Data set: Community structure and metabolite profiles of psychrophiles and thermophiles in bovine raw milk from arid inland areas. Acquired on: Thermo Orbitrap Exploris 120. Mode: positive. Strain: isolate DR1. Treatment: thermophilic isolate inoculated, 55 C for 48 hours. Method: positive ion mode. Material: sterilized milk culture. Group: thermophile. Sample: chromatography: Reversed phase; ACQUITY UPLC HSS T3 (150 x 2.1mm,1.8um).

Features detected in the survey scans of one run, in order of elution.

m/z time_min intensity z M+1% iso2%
504.8510 3.61 1.6e5 - - -
271.1969 3.61 1.0e5 2 21 -
478.8073 3.61 8.8e4 2 62 -
304.8653 3.61 5.6e5 3 53 -
319.8751 3.61 8.7e4 - - -
328.1036 3.61 6.6e4 - - -
277.6822 3.61 5.8e4 - - -
409.1845 3.61 5.7e4 - - -
456.7943 3.62 3.2e5 2 57 -
322.2127 3.62 1.0e5 2 44 -
436.1459 3.62 9.3e4 - - -
222.1494 3.62 5.5e4 - - -
850.5440 3.62 6.2e5 1 49 18
371.2285 3.62 4.2e5 1 18 -
548.8772 3.62 1.9e5 - - -
393.2106 3.62 1.8e5 1 19 -
527.8669 3.62 1.1e5 - - -
416.2864 3.62 5.9e4 - - -
315.2048 3.63 4.1e5 2 43 -
366.2538 3.63 2.0e5 - - -
127.0392 3.63 1.4e5 - - -
576.3705 3.63 1.1e5 1 40 -
298.8617 3.63 1.3e5 - - -
504.1724 3.64 7.0e5 1 24 6
274.9423 3.64 3.1e5 - - -
526.1545 3.64 9.7e4 - - -
544.3509 3.64 6.0e4 - - -
883.5736 3.64 1.9e5 1 32 -
290.5244 3.64 1.3e5 - - -
447.7891 3.64 1.2e5 2 54 -
366.5882 3.64 8.4e4 - - -
549.3787 3.64 6.5e4 - - -
274.6914 3.65 4.3e5 - - -
124.0871 3.65 3.6e5 - - -
635.3682 3.65 1.1e5 1 35 38
299.1961 3.65 8.0e4 - - -
377.1465 3.65 7.7e4 - - -
275.5265 3.65 7.5e4 - - -
209.1540 3.65 1.5e5 - - -
319.5407 3.65 1.1e5 - - -
576.8721 3.65 9.4e4 - - -
223.4880 3.65 8.0e4 - - -
166.0502 3.65 6.7e4 - - -
548.3755 3.66 2.7e5 - - -
288.9398 3.66 1.8e5 - - -
384.9173 3.66 8.1e4 - - -
419.7758 3.66 6.8e5 2 50 -
288.6889 3.66 2.3e5 - - -
275.1930 3.66 1.2e5 - - -
194.0452 3.66 8.4e4 - - -
293.1917 3.67 1.3e5 2 37 -
365.9194 3.67 2.8e5 - - -
384.5829 3.67 1.3e5 - - -
402.2343 3.67 5.9e4 - - -
340.2603 3.68 1.8e5 1 22 -
245.1866 3.68 1.0e5 - - -
289.1906 3.68 7.3e4 - - -
309.5372 3.68 6.4e5 3 50 -
463.8021 3.68 3.7e5 2 64 -
299.6955 3.68 2.1e5 - - -
337.2181 3.68 1.1e5 2 41 -
362.2426 3.68 7.4e4 - - -
193.1439 3.68 6.6e4 - - -
310.7021 3.68 5.6e4 - - -
124.0872 3.69 3.4e5 - - -
215.1259 3.69 3.3e5 1 9 -
598.3836 3.69 1.4e5 2 62 -
299.9463 3.69 1.4e5 2 22 -
555.3652 3.69 1.2e5 1 34 -
399.2583 3.69 1.2e5 3 71 -
245.1365 3.69 7.8e4 - - -
338.2043 3.69 5.7e4 3 57 -
360.2390 3.69 2.2e5 1 25 -
169.0764 3.69 1.1e5 - - -
207.1385 3.70 1.3e5 - - -
365.2128 3.71 5.9e4 - - -
374.5793 3.72 2.0e5 - - -
223.1545 3.72 1.9e5 - - -
491.7970 3.72 1.2e5 2 74 -
357.1818 3.72 7.8e4 - - -
186.1492 3.72 6.8e4 - - -
267.1808 3.72 2.4e5 - - -
595.1676 3.72 2.2e5 1 28 -
248.2226 3.72 1.2e5 - - -
643.4179 3.72 1.1e5 1 44 -
446.2396 3.72 1.1e5 - - -
322.2126 3.72 4.5e5 2 37 -
328.2005 3.72 2.4e5 3 61 -
281.1862 3.73 3.3e5 2 33 -
587.1385 3.73 2.3e5 1 35 -
374.9137 3.73 1.7e5 - - -
289.1630 3.73 1.2e5 - - -
330.5549 3.73 3.1e5 2 31 -
292.6944 3.73 2.5e5 - - -
561.3651 3.73 6.4e4 2 91 -
665.0805 3.73 6.3e4 1 41 -
238.6626 3.73 5.9e4 - - -
375.2484 3.73 5.7e4 3 36 -
415.2549 3.74 4.1e5 1 19 -
437.2367 3.74 2.4e5 1 21 -
281.4371 3.74 2.3e5 - - -
282.1918 3.74 1.2e5 - - -
460.3128 3.74 6.2e4 - - -
292.4437 3.75 6.0e5 - - -
389.2548 3.75 4.7e5 3 74 -
583.8801 3.75 3.7e5 1 16 -
130.1593 3.76 1.7e5 - - -
359.0884 3.76 6.2e4 - - -
284.1864 3.77 4.3e5 2 33 -
567.3654 3.77 3.8e5 1 32 8
603.3423 3.77 2.3e5 1 30 29
404.2646 3.77 5.8e4 - - -
583.3784 3.77 5.1e5 1 32 -
625.1777 3.77 1.0e5 1 30 -
292.9452 3.77 7.3e4 - - -
411.2865 3.77 6.0e4 - - -
350.2076 3.77 3.6e5 2 44 -
303.1995 3.77 1.4e5 - - -
389.9236 3.77 1.3e5 - - -
699.4074 3.77 1.2e5 1 40 -
711.4075 3.78 1.1e5 1 36 -
605.3913 3.78 8.1e4 - - -
356.2076 3.78 1.0e5 2 43 -
372.2207 3.79 2.3e5 2 41 -
332.2004 3.79 1.4e5 3 48 -
743.4337 3.79 8.4e4 1 45 -
291.1942 3.79 7.0e4 2 28 -
174.0545 3.79 5.7e4 - - -
446.2607 3.79 5.4e4 - - -
403.9302 3.79 8.3e4 - - -
497.7972 3.79 6.8e4 2 62 -
416.2290 3.80 2.9e5 1 24 -
303.7010 3.80 5.5e4 - - -
513.8101 3.80 1.9e5 2 56 -
605.8934 3.80 5.4e4 - - -
154.0421 3.81 7.1e4 - - -
342.8759 3.81 3.2e5 3 68 -
303.4503 3.81 9.6e4 - - -
595.1673 3.82 3.3e5 1 27 8
459.2812 3.83 3.5e5 1 21 -
481.2630 3.83 2.3e5 1 21 -
480.2239 3.83 1.8e5 1 31 -
317.1970 3.83 8.0e4 2 27 -
655.9012 3.83 5.6e4 - - -
437.2688 3.83 6.9e4 3 76 -
328.7052 3.83 5.4e4 - - -
371.1973 3.84 8.4e4 - - -
124.0872 3.84 3.7e5 - - -
328.2023 3.84 2.1e5 3 43 -
111.1171 3.84 2.0e5 1 11 -
328.4544 3.84 1.1e5 - - -
357.5514 3.84 9.8e4 3 70 -
535.8237 3.84 6.0e4 2 72 -
498.8050 3.85 4.5e5 2 55 -
996.6033 3.85 6.2e4 1 55 -
535.1457 3.85 7.2e4 - - -
183.0921 3.85 6.8e4 - - -
655.3995 3.86 6.3e4 - - -
252.1601 3.86 6.7e4 - - -
460.2556 3.87 2.0e5 - - -
625.1778 3.87 3.3e5 1 33 7
197.1513 3.87 8.9e4 - - -
237.1702 3.88 1.4e5 1 13 -
320.7008 3.88 1.3e5 - - -
579.1724 3.89 3.8e5 1 36 8
503.3076 3.89 2.9e5 1 25 -
525.2894 3.89 1.9e5 1 29 -
259.1523 3.89 1.9e5 1 14 -
347.5479 3.89 8.9e4 3 66 -
210.1105 3.89 8.6e4 - - -
188.1286 3.89 6.1e4 - - -
170.1180 3.90 2.1e5 1 12 -
212.1188 3.90 1.7e5 1 15 -
427.2654 3.90 6.5e4 3 89 -
321.2026 3.90 5.5e4 - - -
277.1554 3.91 8.5e4 - - -
640.3942 3.91 6.5e4 2 95 -
372.2210 3.91 3.5e5 2 32 -
320.9517 3.92 1.2e5 - - -
743.4338 3.92 5.8e4 1 44 -
171.0996 3.93 4.5e5 1 8 -
103.0756 3.93 4.4e5 1 6 -
475.3266 3.93 3.1e5 1 28 -
117.0913 3.93 1.8e5 - - -
595.1677 3.93 1.7e5 1 25 -
166.1441 3.93 6.6e4 - - -
227.1759 3.93 6.2e4 - - -
453.3448 3.93 4.1e5 1 31 4
557.3447 3.94 8.3e4 1 45 -
631.1648 3.94 6.0e4 1 29 -
238.1081 3.94 5.4e4 - - -
569.3157 3.94 1.3e5 1 31 -
345.9000 3.94 8.6e4 3 53 -
227.1284 3.94 5.8e4 - - -
547.3339 3.95 1.9e5 1 28 -
350.2076 3.95 8.4e4 2 28 -
394.2340 3.95 6.5e4 - - -
196.0610 3.96 1.4e5 - - -
150.0553 3.96 7.2e4 - - -
713.4233 3.96 4.9e5 1 43 12
